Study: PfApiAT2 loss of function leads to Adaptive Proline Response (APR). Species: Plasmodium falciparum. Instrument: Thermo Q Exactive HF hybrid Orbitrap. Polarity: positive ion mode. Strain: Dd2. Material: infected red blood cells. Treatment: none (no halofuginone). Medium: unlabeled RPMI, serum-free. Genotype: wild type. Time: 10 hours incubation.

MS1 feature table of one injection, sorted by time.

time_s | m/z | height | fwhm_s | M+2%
361 | 256.299 | 8.3e5 | 4 | -
361 | 200.201 | 5.0e5 | 13 | -
361 | 130.153 | 4.3e5 | 1 | -
361 | 530.287 | 6.9e5 | 3 | -
361 | 303.140 | 5.5e5 | 5 | -
362 | 353.222 | 4.4e5 | 4 | -
362 | 130.152 | 3.8e5 | 2 | -
362 | 130.154 | 8.5e5 | 2 | -
362 | 214.079 | 3.0e5 | 57 | -
363 | 124.087 | 2.9e6 | 6 | -
363 | 187.218 | 5.0e5 | 5 | -
363 | 298.310 | 8.7e5 | 20 | -
363 | 187.218 | 4.3e5 | 2 | -
363 | 565.353 | 2.8e5 | 6 | -
364 | 214.099 | 2.3e5 | 12 | -
364 | 230.140 | 2.5e6 | 24 | -
364 | 112.051 | 1.8e6 | 7 | -
364 | 172.956 | 5.2e5 | 1 | -
364 | 204.086 | 2.7e5 | 3 | -
364 | 182.985 | 2.0e6 | 3 | -
364 | 407.412 | 1.9e6 | 2 | 34
364 | 141.958 | 1.7e6 | 3 | -
364 | 295.287 | 1.3e6 | 1 | -
364 | 147.076 | 1.2e6 | 12 | -
364 | 137.046 | 7.0e5 | 2 | -
364 | 159.969 | 5.5e5 | 3 | -
364 | 509.291 | 4.2e5 | 4 | -
364 | 114.092 | 3.6e5 | 57 | -
364 | 184.986 | 3.5e5 | 2 | -
364 | 218.211 | 3.4e5 | 12 | -
364 | 245.186 | 3.4e5 | 4 | -
364 | 157.170 | 2.9e5 | 5 | -
364 | 223.988 | 2.8e5 | 6 | -
364 | 86.096 | 2.7e5 | 4 | -
364 | 219.097 | 2.5e5 | 2 | -
364 | 351.349 | 2.4e5 | 2 | -
365 | 203.139 | 1.1e6 | 4 | -
365 | 601.439 | 3.0e5 | 3 | -
365 | 104.107 | 2.7e5 | 3 | -
366 | 229.266 | 3.1e5 | 4 | -
366 | 217.107 | 2.7e5 | 47 | -
366 | 124.087 | 2.8e6 | 3 | -
366 | 455.188 | 2.5e6 | 2 | -
366 | 80.948 | 2.3e5 | 2 | -
367 | 637.467 | 5.6e5 | 3 | -
367 | 477.170 | 5.1e5 | 3 | -
367 | 287.146 | 3.4e6 | 6 | -
367 | 250.079 | 1.2e6 | 4 | -
368 | 75.100 | 5.0e5 | 10 | -
368 | 105.954 | 3.7e5 | 5 | -
368 | 121.966 | 9.9e5 | 5 | -
368 | 103.956 | 8.2e5 | 5 | -
368 | 123.964 | 3.7e5 | 6 | -
368 | 107.070 | 3.5e5 | 36 | -
368 | 186.213 | 8.6e5 | 4 | -
368 | 288.149 | 3.5e5 | 6 | -
369 | 187.218 | 3.4e5 | 2 | -
369 | 124.087 | 2.7e6 | 2 | -
370 | 101.071 | 8.4e5 | 21 | -
370 | 353.935 | 4.7e5 | 7 | -
370 | 187.144 | 3.1e5 | 5 | -
370 | 412.984 | 2.4e5 | 15 | -
371 | 124.087 | 2.8e6 | 4 | -
371 | 102.128 | 1.8e6 | 22 | -
371 | 187.218 | 3.6e5 | 4 | -
371 | 100.112 | 2.7e5 | 16 | -
371 | 144.174 | 2.4e5 | 11 | -
371 | 437.235 | 2.4e5 | 4 | -
372 | 432.280 | 6.2e5 | 5 | -
372 | 623.451 | 2.6e5 | 3 | -
372 | 186.213 | 7.7e5 | 11 | -
372 | 466.329 | 2.7e5 | 3 | -
373 | 530.324 | 3.8e5 | 3 | -
373 | 102.128 | 2.0e6 | 3 | -
374 | 164.074 | 2.7e5 | 4 | -
374 | 528.308 | 2.4e5 | 3 | -
374 | 144.982 | 2.7e6 | 8 | -
374 | 187.218 | 3.7e5 | 2 | -
375 | 659.480 | 4.3e5 | 3 | -
375 | 214.099 | 2.6e5 | 7 | -
375 | 228.232 | 2.5e5 | 6 | -
376 | 502.292 | 8.8e5 | 3 | -
376 | 282.206 | 4.1e5 | 4 | -
376 | 83.060 | 1.1e6 | 1 | -
376 | 341.352 | 6.5e5 | 3 | -
376 | 272.258 | 3.0e5 | 8 | -
376 | 167.154 | 2.5e5 | 50 | -
377 | 102.128 | 2.3e6 | 2 | -
377 | 163.133 | 1.6e6 | 118 | -
377 | 300.325 | 4.1e5 | 23 | -
377 | 144.138 | 3.4e5 | 22 | -
377 | 186.213 | 7.2e5 | 5 | -
377 | 124.087 | 2.7e6 | 5 | -
377 | 480.308 | 4.5e5 | 3 | -
377 | 187.218 | 3.0e5 | 2 | -
378 | 101.071 | 9.5e5 | 5 | -
378 | 140.143 | 2.9e5 | 5 | -
379 | 187.218 | 3.1e5 | 8 | -
379 | 102.128 | 2.6e6 | 1 | -
380 | 482.324 | 7.5e5 | 3 | -
380 | 75.100 | 6.6e5 | 1 | -
381 | 124.087 | 3.2e6 | 2 | -
381 | 214.099 | 2.8e5 | 13 | -
381 | 102.128 | 2.8e6 | 2 | -
381 | 83.060 | 1.5e6 | 6 | -
381 | 142.122 | 2.8e5 | 20 | -
381 | 310.035 | 2.6e5 | 23 | -
381 | 681.493 | 3.2e5 | 3 | -
381 | 100.112 | 3.0e5 | 7 | -
383 | 108.081 | 9.4e5 | 4 | -
383 | 124.087 | 3.4e6 | 2 | -
383 | 102.128 | 2.6e6 | 2 | -
383 | 230.247 | 3.0e5 | 6 | -
383 | 83.060 | 1.4e6 | 2 | -
383 | 165.113 | 1.2e6 | 19 | -
383 | 146.980 | 7.0e5 | 11 | -
384 | 454.292 | 9.0e5 | 3 | 4
384 | 102.055 | 3.3e5 | 4 | -
384 | 101.071 | 1.1e6 | 6 | -
385 | 108.081 | 7.5e5 | 7 | -
385 | 214.100 | 2.9e5 | 10 | -
386 | 476.306 | 4.6e5 | 5 | -
386 | 282.206 | 4.0e5 | 6 | -
386 | 143.154 | 3.2e5 | 28 | -
386 | 171.185 | 3.3e5 | 35 | -
386 | 111.092 | 2.6e5 | 19 | -
387 | 181.026 | 1.3e6 | 9 | -
387 | 183.024 | 6.0e5 | 9 | -
387 | 102.128 | 2.8e6 | 5 | -
387 | 101.071 | 1.6e6 | 3 | -
387 | 703.506 | 2.3e5 | 4 | -
388 | 83.060 | 1.5e6 | 3 | -
388 | 285.289 | 5.4e5 | 3 | -
388 | 138.091 | 3.4e5 | 6 | -
388 | 145.170 | 2.3e5 | 27 | -
388 | 75.100 | 7.9e5 | 1 | -
388 | 146.154 | 7.7e5 | 24 | -
388 | 118.086 | 4.1e5 | 17 | -
388 | 187.218 | 2.6e5 | 2 | -
389 | 385.378 | 6.1e5 | 3 | -
389 | 186.215 | 4.7e5 | 14 | -
389 | 103.131 | 2.4e5 | 19 | -
389 | 125.107 | 7.8e5 | 2 | -
389 | 186.213 | 6.7e5 | 17 | -
389 | 247.166 | 3.0e5 | 30 | -
389 | 187.218 | 2.5e5 | 1 | -
389 | 139.123 | 3.6e5 | 19 | -
390 | 83.060 | 1.5e6 | 2 | -
390 | 125.107 | 7.3e5 | 3 | -
390 | 242.247 | 2.6e5 | 7 | -
390 | 616.175 | 9.7e5 | 1 | -
390 | 116.107 | 3.3e5 | 12 | -
390 | 83.060 | 1.3e6 | 2 | -
390 | 146.165 | 8.7e5 | 14 | -
390 | 158.154 | 3.4e5 | 7 | -
390 | 101.071 | 2.2e6 | 7 | -
390 | 171.149 | 7.9e5 | 6 | -
390 | 87.055 | 3.6e5 | 8 | -
391 | 170.081 | 5.6e5 | 9 | -
391 | 156.138 | 4.0e5 | 5 | -
391 | 407.412 | 4.9e5 | 3 | 32
391 | 369.084 | 4.8e5 | 16 | -
391 | 616.175 | 3.9e5 | 1 | -
391 | 100.112 | 3.8e5 | 8 | -
391 | 147.076 | 8.9e5 | 5 | -
391 | 104.107 | 4.8e5 | 6 | -
392 | 118.065 | 8.2e5 | 19 | -
392 | 164.092 | 4.9e5 | 9 | -
393 | 147.076 | 9.7e5 | 5 | -
393 | 780.632 | 3.1e5 | 3 | 19
393 | 231.116 | 5.2e5 | 106 | -
394 | 794.604 | 2.1e6 | 6 | -
394 | 790.573 | 5.8e5 | 3 | -
394 | 792.588 | 1.2e6 | 4 | -
394 | 780.588 | 3.8e5 | 3 | -
394 | 89.840 | 3.4e5 | 1 | -
394 | 214.081 | 2.9e5 | 9 | -
395 | 92.732 | 8.2e5 | 4 | -
395 | 92.844 | 4.4e5 | 4 | -
395 | 155.154 | 4.2e5 | 5 | -
395 | 92.730 | 2.9e5 | 4 | -
395 | 766.572 | 3.6e6 | 3 | -
395 | 92.956 | 1.2e6 | 3 | -
395 | 90.064 | 6.9e5 | 3 | -
395 | 89.617 | 6.3e5 | 2 | -
395 | 93.068 | 5.6e5 | 3 | -
395 | 214.085 | 5.3e5 | 5 | -
395 | 89.953 | 7.8e5 | 2 | -
395 | 92.954 | 4.2e5 | 3 | -
396 | 90.175 | 3.4e5 | 4 | -
396 | 796.582 | 3.3e6 | 3 | -
396 | 89.841 | 2.9e6 | 5 | -
396 | 90.065 | 2.1e6 | 4 | -
396 | 796.618 | 1.6e6 | 3 | 6
396 | 89.953 | 1.4e6 | 3 | -
396 | 89.840 | 1.3e6 | 4 | -
396 | 89.618 | 1.3e6 | 2 | -
396 | 86.950 | 1.1e6 | 2 | -
396 | 90.177 | 9.6e5 | 4 | -
396 | 752.556 | 6.4e5 | 3 | -
